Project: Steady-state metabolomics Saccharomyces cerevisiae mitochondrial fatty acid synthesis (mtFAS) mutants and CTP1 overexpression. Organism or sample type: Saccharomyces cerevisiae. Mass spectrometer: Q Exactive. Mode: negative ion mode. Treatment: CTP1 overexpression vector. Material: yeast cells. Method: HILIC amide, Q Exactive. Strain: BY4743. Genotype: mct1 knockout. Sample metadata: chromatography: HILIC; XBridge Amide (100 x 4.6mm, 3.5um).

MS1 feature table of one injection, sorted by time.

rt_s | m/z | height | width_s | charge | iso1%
406 | 164.065 | 1.8e6 | 3 | - | -
406 | 241.008 | 1.5e6 | 3 | - | -
406 | 191.083 | 1.5e6 | 2 | - | -
407 | 132.868 | 9.3e6 | 2 | - | -
407 | 130.092 | 3.8e6 | 1 | - | -
407 | 288.060 | 2.0e6 | 5 | - | -
407 | 408.097 | 1.9e6 | 3 | - | -
407 | 555.144 | 1.9e6 | 3 | 1 | 31
407 | 390.144 | 1.8e6 | 10 | - | -
407 | 596.153 | 1.7e6 | 8 | 1 | 27
408 | 251.996 | 1.6e6 | 7 | - | -
408 | 194.974 | 3.5e6 | 4 | - | -
408 | 125.901 | 1.6e6 | 4 | - | -
409 | 114.937 | 2.3e6 | 2 | - | -
409 | 268.999 | 2.2e6 | 7 | - | -
409 | 323.117 | 1.7e6 | 2 | - | -
409 | 298.002 | 1.6e6 | 6 | - | -
409 | 111.020 | 7.0e6 | 2 | - | -
409 | 74.025 | 6.3e6 | 3 | - | -
409 | 205.089 | 1.6e6 | 2 | - | -
410 | 445.128 | 4.0e6 | 8 | - | -
410 | 594.155 | 3.1e6 | 8 | - | -
410 | 429.154 | 3.0e6 | 8 | - | -
410 | 308.010 | 2.7e6 | 6 | - | -
410 | 203.093 | 2.2e6 | 6 | - | -
410 | 134.865 | 7.8e6 | 3 | - | -
410 | 123.902 | 7.6e6 | 3 | - | -
410 | 116.036 | 7.4e6 | 4 | - | -
410 | 111.020 | 7.0e6 | 1 | - | -
410 | 157.062 | 5.5e6 | 7 | - | -
410 | 142.051 | 4.4e6 | 3 | - | -
410 | 115.921 | 4.0e6 | 1 | - | -
410 | 136.863 | 3.9e6 | 2 | - | -
410 | 272.997 | 3.4e6 | 1 | - | -
410 | 136.892 | 3.4e6 | 1 | - | -
410 | 125.901 | 3.1e6 | 2 | - | -
410 | 259.018 | 2.8e6 | 1 | - | -
410 | 241.008 | 2.5e6 | 2 | - | -
410 | 134.048 | 2.4e6 | 4 | - | -
410 | 292.015 | 2.1e6 | 6 | - | -
410 | 75.009 | 2.0e6 | 5 | - | -
410 | 217.119 | 1.7e6 | 2 | - | -
410 | 188.039 | 1.7e6 | 3 | - | -
410 | 89.015 | 2.0e6 | 3 | - | -
410 | 196.972 | 1.5e6 | 4 | - | -
411 | 130.041 | 7.4e6 | 4 | - | -
411 | 145.052 | 4.9e6 | 3 | - | -
411 | 83.025 | 3.9e6 | 6 | - | -
411 | 423.089 | 2.7e6 | 6 | - | -
411 | 114.937 | 2.3e6 | 2 | - | -
411 | 635.164 | 1.6e6 | 7 | - | -
411 | 82.030 | 1.5e6 | 5 | - | -
411 | 634.169 | 1.5e6 | 3 | - | -
411 | 425.086 | 1.5e6 | 8 | 1 | 32
411 | 672.177 | 2.4e6 | 5 | 1 | 45
411 | 204.080 | 2.2e6 | 4 | - | -
411 | 134.895 | 6.9e6 | 1 | - | -
411 | 136.892 | 2.3e6 | 1 | - | -
411 | 242.003 | 2.1e6 | 2 | - | -
411 | 219.077 | 3.1e6 | 6 | - | -
411 | 103.056 | 2.9e6 | 13 | - | -
411 | 254.924 | 2.8e6 | 1 | - | -
411 | 186.056 | 2.6e6 | 8 | - | -
411 | 256.922 | 1.9e6 | 1 | - | -
412 | 72.009 | 3.2e6 | 12 | - | -
412 | 633.166 | 3.1e6 | 7 | - | -
412 | 114.937 | 1.9e6 | 1 | - | -
412 | 424.081 | 2.4e6 | 10 | - | -
412 | 205.089 | 2.1e6 | 5 | - | -
412 | 589.161 | 1.6e6 | 5 | - | -
412 | 148.049 | 6.4e6 | 12 | - | -
412 | 231.077 | 5.5e6 | 8 | 1 | 15
412 | 142.066 | 5.4e6 | 8 | - | -
412 | 192.067 | 5.2e6 | 12 | 1 | 14
412 | 628.171 | 2.1e6 | 4 | 1 | 42
412 | 166.079 | 1.9e6 | 12 | - | -
413 | 164.065 | 2.3e6 | 6 | - | -
413 | 130.081 | 2.0e6 | 4 | - | -
413 | 422.029 | 4.2e6 | 4 | - | -
413 | 560.170 | 2.4e6 | 7 | 1 | 37
413 | 383.018 | 1.8e6 | 4 | - | -
413 | 376.980 | 1.8e6 | 5 | - | -
413 | 516.165 | 1.6e6 | 5 | - | -
414 | 157.029 | 2.6e6 | 3 | - | -
414 | 165.069 | 1.5e6 | 12 | - | -
414 | 166.076 | 1.5e6 | 13 | - | -
414 | 411.107 | 1.7e6 | 5 | - | -
414 | 378.024 | 3.6e6 | 4 | - | -
414 | 555.176 | 2.5e6 | 5 | 1 | 33
414 | 424.027 | 1.9e6 | 4 | - | -
414 | 203.093 | 1.6e6 | 3 | - | -
414 | 130.041 | 7.4e6 | 2 | - | -
415 | 353.014 | 6.5e6 | 4 | 1 | 12
415 | 96.009 | 5.0e6 | 4 | - | -
415 | 417.035 | 4.4e6 | 5 | 1 | 21
415 | 128.040 | 3.6e6 | 2 | - | -
415 | 390.097 | 2.9e6 | 6 | - | -
415 | 239.940 | 1.7e6 | 6 | - | -
415 | 487.175 | 1.6e6 | 4 | - | -
415 | 111.020 | 8.4e6 | 1 | - | -
415 | 70.030 | 5.4e6 | 2 | - | -
415 | 344.040 | 4.5e6 | 4 | - | -
415 | 482.181 | 3.7e6 | 5 | - | -
415 | 86.025 | 2.8e6 | 4 | - | -
416 | 346.035 | 2.0e6 | 4 | - | -
416 | 194.950 | 1.0e7 | 1 | - | -
416 | 257.951 | 6.3e6 | 1 | - | -
416 | 158.023 | 5.7e6 | 2 | - | -
416 | 114.033 | 4.4e6 | 3 | - | -
416 | 155.010 | 3.9e6 | 1 | - | -
416 | 130.094 | 3.4e6 | 3 | - | -
416 | 254.956 | 3.1e6 | 3 | - | -
416 | 258.949 | 1.8e6 | 2 | - | -
416 | 199.970 | 1.7e6 | 7 | - | -
416 | 111.020 | 8.6e6 | 1 | - | -
417 | 130.081 | 4.8e6 | 3 | - | -
417 | 484.176 | 1.5e6 | 4 | - | -
418 | 199.043 | 3.5e6 | 3 | - | -
418 | 349.034 | 3.5e6 | 5 | - | -
418 | 388.045 | 2.5e6 | 3 | - | -
418 | 295.034 | 1.8e6 | 4 | - | -
418 | 521.191 | 2.9e6 | 9 | 1 | 38
418 | 308.050 | 1.8e6 | 3 | - | -
418 | 379.052 | 1.5e6 | 3 | - | -
418 | 317.045 | 5.5e6 | 4 | 1 | 17
418 | 145.052 | 8.0e6 | 2 | - | -
418 | 107.045 | 2.7e6 | 5 | - | -
418 | 281.112 | 2.2e6 | 5 | - | -
418 | 197.083 | 1.7e6 | 1 | - | -
419 | 279.060 | 4.2e6 | 5 | - | -
419 | 194.950 | 8.7e6 | 2 | - | -
419 | 315.058 | 6.8e6 | 1 | - | -
419 | 209.950 | 4.5e6 | 2 | - | -
419 | 129.033 | 2.4e6 | 3 | - | -
419 | 129.043 | 1.5e6 | 5 | - | -
419 | 113.061 | 1.6e6 | 7 | - | -
420 | 185.083 | 3.0e6 | 19 | 1 | 15
420 | 83.025 | 6.4e6 | 3 | - | -
420 | 82.030 | 2.9e6 | 2 | - | -
420 | 184.063 | 2.3e6 | 13 | - | -
420 | 213.090 | 1.9e6 | 3 | - | -
420 | 237.089 | 1.7e6 | 7 | - | -
420 | 131.085 | 6.4e6 | 5 | - | -
420 | 115.921 | 4.4e6 | 2 | - | -
420 | 100.934 | 2.8e6 | 2 | - | -
420 | 247.094 | 2.6e6 | 4 | - | -
420 | 112.024 | 2.6e6 | 3 | - | -
420 | 386.977 | 1.7e6 | 5 | - | -
420 | 188.094 | 1.6e6 | 8 | - | -
421 | 132.092 | 6.7e6 | 9 | - | -
421 | 360.108 | 6.6e6 | 7 | - | -
421 | 169.098 | 3.9e6 | 1 | - | -
421 | 159.086 | 3.5e6 | 8 | - | -
421 | 144.046 | 2.6e6 | 19 | - | -
421 | 125.036 | 2.5e6 | 1 | - | -
421 | 137.036 | 2.1e6 | 4 | - | -
421 | 146.083 | 2.1e6 | 4 | - | -
421 | 162.078 | 2.0e6 | 3 | - | -
421 | 323.104 | 1.9e6 | 4 | - | -
421 | 235.015 | 1.8e6 | 3 | - | -
421 | 190.062 | 1.7e6 | 15 | - | -
421 | 151.052 | 1.7e6 | 3 | - | -
421 | 152.047 | 1.7e6 | 5 | - | -
421 | 455.189 | 2.3e6 | 5 | - | -
421 | 365.102 | 2.3e6 | 8 | - | -
421 | 107.037 | 7.6e6 | 5 | - | -
421 | 83.025 | 5.0e6 | 1 | - | -
421 | 362.103 | 3.2e6 | 4 | - | -
421 | 177.078 | 2.5e6 | 16 | - | -
421 | 108.021 | 2.0e6 | 12 | - | -
421 | 198.075 | 1.6e6 | 4 | - | -
422 | 131.085 | 7.4e6 | 5 | 1 | 10
422 | 377.123 | 6.4e6 | 8 | - | -
422 | 453.191 | 5.3e6 | 7 | - | -
422 | 172.098 | 2.2e6 | 8 | - | -
422 | 262.039 | 1.9e6 | 3 | - | -
422 | 183.975 | 1.8e6 | 4 | - | -
422 | 267.100 | 1.6e6 | 4 | - | -
422 | 363.107 | 6.4e6 | 8 | 1 | 13
422 | 319.097 | 3.1e6 | 7 | 1 | 18
422 | 134.048 | 2.6e6 | 19 | - | -
422 | 166.062 | 1.6e6 | 16 | - | -
422 | 317.102 | 8.2e6 | 9 | - | -
422 | 379.118 | 2.8e6 | 5 | - | -
422 | 148.052 | 6.3e6 | 6 | - | -
422 | 116.921 | 2.0e6 | 5 | - | -
422 | 190.074 | 1.8e6 | 5 | - | -
423 | 90.010 | 5.2e6 | 9 | - | -
423 | 214.074 | 2.4e6 | 16 | - | -
423 | 82.030 | 2.0e6 | 1 | - | -
423 | 141.021 | 1.5e6 | 5 | - | -
423 | 191.058 | 1.6e6 | 13 | - | -
423 | 100.934 | 8.0e6 | 1 | - | -
423 | 199.063 | 2.0e6 | 18 | - | -
423 | 145.052 | 1.0e7 | 4 | - | -
423 | 120.057 | 1.0e7 | 19 | - | -
423 | 118.041 | 8.0e6 | 20 | 1 | 9
423 | 131.037 | 8.0e6 | 18 | - | -
423 | 121.052 | 7.3e6 | 17 | - | -
423 | 159.068 | 6.5e6 | 20 | - | -
423 | 147.068 | 5.6e6 | 9 | - | -
423 | 163.063 | 5.3e6 | 18 | - | -
423 | 136.052 | 5.0e6 | 19 | - | -
423 | 183.068 | 4.8e6 | 12 | - | -
423 | 146.073 | 4.7e6 | 17 | - | -
423 | 198.079 | 4.5e6 | 15 | - | -
423 | 160.052 | 4.5e6 | 13 | - | -
423 | 116.026 | 4.5e6 | 17 | - | -
423 | 92.026 | 4.4e6 | 23 | - | -
423 | 175.063 | 4.4e6 | 17 | - | -
423 | 186.079 | 4.3e6 | 16 | - | -
423 | 133.052 | 4.1e6 | 19 | - | -
423 | 123.057 | 4.1e6 | 23 | - | -
423 | 89.015 | 3.9e6 | 11 | - | -
423 | 156.057 | 3.9e6 | 14 | - | -
423 | 172.063 | 3.7e6 | 14 | - | -
423 | 115.030 | 3.4e6 | 4 | - | -
423 | 202.074 | 3.4e6 | 14 | - | -
423 | 133.041 | 3.3e6 | 9 | - | -
423 | 169.052 | 3.2e6 | 8 | - | -
423 | 196.063 | 2.9e6 | 12 | - | -
423 | 200.094 | 2.9e6 | 7 | - | -
423 | 155.037 | 2.6e6 | 10 | - | -
423 | 201.078 | 2.5e6 | 19 | - | -
423 | 212.095 | 2.5e6 | 13 | - | -
423 | 119.062 | 2.5e6 | 1 | - | -
423 | 216.089 | 2.4e6 | 13 | - | -
423 | 225.090 | 2.4e6 | 12 | - | -
423 | 213.078 | 2.1e6 | 11 | - | -
423 | 224.094 | 2.1e6 | 5 | - | -
423 | 132.061 | 2.0e6 | 2 | - | -
423 | 195.068 | 1.9e6 | 6 | - | -
423 | 211.074 | 1.9e6 | 7 | - | -
423 | 134.073 | 1.8e6 | 13 | - | -
423 | 181.052 | 1.7e6 | 2 | - | -
423 | 82.041 | 1.7e6 | 2 | - | -
423 | 182.047 | 1.7e6 | 12 | - | -
423 | 97.041 | 1.6e6 | 13 | - | -
423 | 203.094 | 1.6e6 | 3 | - | -
423 | 255.100 | 1.6e6 | 5 | - | -
423 | 222.079 | 1.6e6 | 10 | - | -
423 | 174.079 | 1.6e6 | 5 | - | -
423 | 241.084 | 1.6e6 | 2 | - | -
423 | 147.032 | 1.6e6 | 11 | - | -
423 | 147.057 | 1.5e6 | 6 | - | -
424 | 109.041 | 1.0e7 | 4 | - | -
424 | 283.164 | 9.6e6 | 7 | - | -
424 | 134.036 | 6.2e6 | 23 | - | -
424 | 83.025 | 6.1e6 | 2 | - | -
424 | 124.052 | 5.5e6 | 23 | - | -
424 | 189.078 | 3.7e6 | 14 | - | -
424 | 119.025 | 3.0e6 | 17 | - | -
424 | 108.057 | 2.0e6 | 17 | - | -
424 | 110.036 | 2.0e6 | 17 | - | -
424 | 120.021 | 1.8e6 | 14 | - | -
424 | 81.046 | 1.6e6 | 7 | - | -
424 | 299.138 | 6.6e6 | 7 | 1 | 13
424 | 128.072 | 3.1e6 | 7 | - | -
424 | 93.010 | 3.0e6 | 18 | - | -
424 | 153.031 | 8.1e6 | 4 | - | -
424 | 100.934 | 6.8e6 | 2 | - | -
424 | 136.892 | 6.4e6 | 1 | - | -
424 | 209.950 | 5.3e6 | 2 | - | -
424 | 194.906 | 5.2e6 | 2 | - | -
424 | 242.003 | 3.6e6 | 3 | - | -
424 | 132.868 | 2.9e6 | 3 | - | -
424 | 99.926 | 2.9e6 | 1 | - | -
424 | 98.025 | 2.5e6 | 51 | - | -
424 | 228.960 | 2.0e6 | 2 | - | -
424 | 123.902 | 1.9e6 | 6 | - | -
424 | 217.119 | 1.6e6 | 3 | - | -
424 | 337.040 | 1.5e6 | 2 | - | -
425 | 122.036 | 5.2e6 | 16 | - | -
425 | 162.068 | 4.3e6 | 18 | - | -
425 | 150.068 | 3.9e6 | 18 | - | -
425 | 173.083 | 3.6e6 | 18 | - | -
425 | 121.041 | 3.5e6 | 21 | - | -
425 | 210.079 | 3.5e6 | 19 | - | -
425 | 173.047 | 3.3e6 | 19 | - | -
425 | 146.036 | 3.1e6 | 19 | - | -
425 | 82.030 | 2.5e6 | 3 | - | -
425 | 135.895 | 2.2e6 | 5 | - | -
425 | 185.047 | 1.9e6 | 7 | - | -
425 | 143.037 | 1.8e6 | 10 | - | -
425 | 142.041 | 2.8e6 | 16 | - | -
425 | 161.047 | 2.7e6 | 16 | - | -
425 | 164.047 | 2.2e6 | 16 | - | -
425 | 158.073 | 2.0e6 | 16 | - | -
425 | 200.058 | 1.7e6 | 4 | - | -
425 | 172.052 | 1.6e6 | 15 | - | -
425 | 176.047 | 1.5e6 | 11 | - | -
425 | 158.047 | 1.5e6 | 4 | - | -
426 | 187.063 | 4.5e6 | 17 | - | -
426 | 95.025 | 2.9e6 | 22 | - | -
426 | 205.073 | 2.4e6 | 17 | - | -
426 | 161.084 | 2.0e6 | 17 | - | -
426 | 178.062 | 2.0e6 | 19 | - | -
426 | 226.074 | 1.8e6 | 6 | - | -
426 | 83.025 | 6.0e6 | 1 | - | -
426 | 174.067 | 2.6e6 | 11 | - | -
426 | 81.046 | 1.6e6 | 7 | - | -
426 | 82.041 | 1.5e6 | 2 | - | -
427 | 111.020 | 6.0e6 | 4 | - | -
429 | 144.057 | 6.1e6 | 20 | - | -
429 | 105.046 | 6.2e6 | 14 | - | -
429 | 107.026 | 3.2e6 | 21 | - | -
430 | 83.025 | 5.3e6 | 1 | - | -
430 | 82.030 | 2.2e6 | 3 | - | -
430 | 85.004 | 2.5e6 | 36 | - | -
431 | 130.083 | 5.2e6 | 11 | - | -
431 | 111.020 | 3.6e6 | 9 | - | -
432 | 83.025 | 4.8e6 | 2 | 1 | 5
432 | 145.052 | 7.6e6 | 15 | - | -
432 | 105.046 | 5.3e6 | 10 | - | -
432 | 82.030 | 2.4e6 | 4 | - | -
433 | 109.041 | 9.7e6 | 7 | - | -
433 | 128.040 | 2.7e6 | 6 | - | -
434 | 130.083 | 5.6e6 | 1 | - | -
435 | 282.084 | 6.8e6 | 11 | 1 | 12
435 | 130.084 | 5.5e6 | 3 | - | -
435 | 128.040 | 3.1e6 | 1 | - | -
436 | 130.041 | 8.3e6 | 2 | - | -
436 | 134.895 | 9.1e6 | 3 | - | -
437 | 209.950 | 2.3e6 | 2 | - | -
438 | 130.083 | 5.5e6 | 6 | - | -
439 | 130.041 | 6.8e6 | 13 | - | -
439 | 109.041 | 8.1e6 | 2 | - | -
439 | 82.030 | 1.9e6 | 2 | - | -
440 | 130.084 | 4.4e6 | 3 | - | -
441 | 83.025 | 4.0e6 | 1 | - | -
441 | 135.895 | 1.5e6 | 3 | - | -
441 | 157.052 | 4.5e6 | 20 | - | -
441 | 308.050 | 2.0e6 | 16 | - | -
441 | 82.030 | 1.5e6 | 3 | - | -
443 | 219.078 | 7.3e6 | 12 | - | -
444 | 109.041 | 6.7e6 | 4 | - | -
444 | 83.025 | 3.7e6 | 4 | - | -
444 | 134.048 | 1.6e6 | 2 | - | -
444 | 136.892 | 3.7e6 | 4 | - | -
444 | 256.951 | 3.5e6 | 7 | - | -
445 | 337.040 | 3.0e6 | 9 | - | -
445 | 83.025 | 3.7e6 | 1 | - | -
445 | 134.048 | 1.7e6 | 1 | - | -
446 | 111.020 | 3.2e6 | 9 | - | -
446 | 242.003 | 2.6e6 | 16 | 1 | 8
446 | 134.048 | 1.7e6 | 1 | - | -
447 | 145.052 | 4.4e6 | 19 | - | -
448 | 109.041 | 6.6e6 | 22 | - | -
448 | 83.025 | 3.4e6 | 3 | - | -
449 | 134.048 | 1.8e6 | 8 | - | -
449 | 83.025 | 3.2e6 | 2 | - | -
450 | 121.052 | 2.9e6 | 20 | - | -
451 | 236.093 | 3.0e6 | 14 | 1 | 13
451 | 319.077 | 2.4e6 | 9 | - | -
451 | 176.039 | 2.1e6 | 12 | - | -
452 | 326.125 | 3.1e6 | 11 | 1 | 18
452 | 83.025 | 3.1e6 | 3 | - | -
452 | 100.041 | 2.7e6 | 13 | - | -
452 | 111.020 | 3.2e6 | 3 | 1 | 5
452 | 367.105 | 2.0e6 | 8 | 1 | 16
452 | 335.051 | 1.9e6 | 8 | 1 | 14
452 | 299.068 | 2.5e6 | 12 | 1 | 13
452 | 179.056 | 1.8e6 | 11 | - | -
453 | 115.921 | 2.6e6 | 7 | - | -
453 | 89.025 | 1.6e6 | 12 | - | -
453 | 315.042 | 1.5e6 | 13 | 1 | 11
454 | 308.099 | 5.2e6 | 12 | 1 | 13
455 | 209.950 | 4.1e6 | 2 | - | -
455 | 228.960 | 1.6e6 | 5 | 1 | 22
455 | 134.048 | 1.6e6 | 4 | - | -
458 | 130.042 | 4.2e6 | 4 | - | -
458 | 83.025 | 3.2e6 | 10 | - | -
458 | 129.039 | 8.8e6 | 16 | - | -
458 | 279.060 | 6.2e6 | 14 | 1 | 11
458 | 295.034 | 2.8e6 | 12 | - | -
460 | 213.013 | 2.5e6 | 22 | 1 | 9
461 | 134.048 | 1.8e6 | 10 | - | -
472 | 180.072 | 2.9e6 | 6 | - | -
472 | 134.048 | 1.6e6 | 5 | - | -
474 | 148.052 | 2.4e6 | 2 | - | -
474 | 119.051 | 3.4e6 | 3 | - | -
474 | 83.025 | 2.6e6 | 3 | - | -
475 | 281.018 | 1.8e6 | 8 | - | -
477 | 116.929 | 8.8e6 | 1 | - | -
477 | 115.921 | 2.6e6 | 3 | - | -
477 | 100.934 | 1.8e6 | 1 | - | -
477 | 148.052 | 2.1e6 | 3 | - | -
478 | 421.078 | 3.0e6 | 12 | 1 | 25
478 | 417.060 | 2.9e6 | 8 | - | -
478 | 136.052 | 1.9e6 | 2 | - | -
478 | 236.002 | 2.3e6 | 3 | - | -
478 | 218.022 | 1.6e6 | 17 | - | -
478 | 183.975 | 1.6e6 | 7 | - | -
478 | 93.035 | 4.1e6 | 11 | 1 | 9
478 | 134.048 | 1.6e6 | 15 | - | -
479 | 249.981 | 1.0e7 | 2 | - | -
479 | 236.093 | 8.0e6 | 5 | 1 | 13
479 | 217.991 | 7.1e6 | 2 | 1 | 7
479 | 265.044 | 6.3e6 | 11 | - | -
479 | 119.051 | 5.8e6 | 9 | - | -
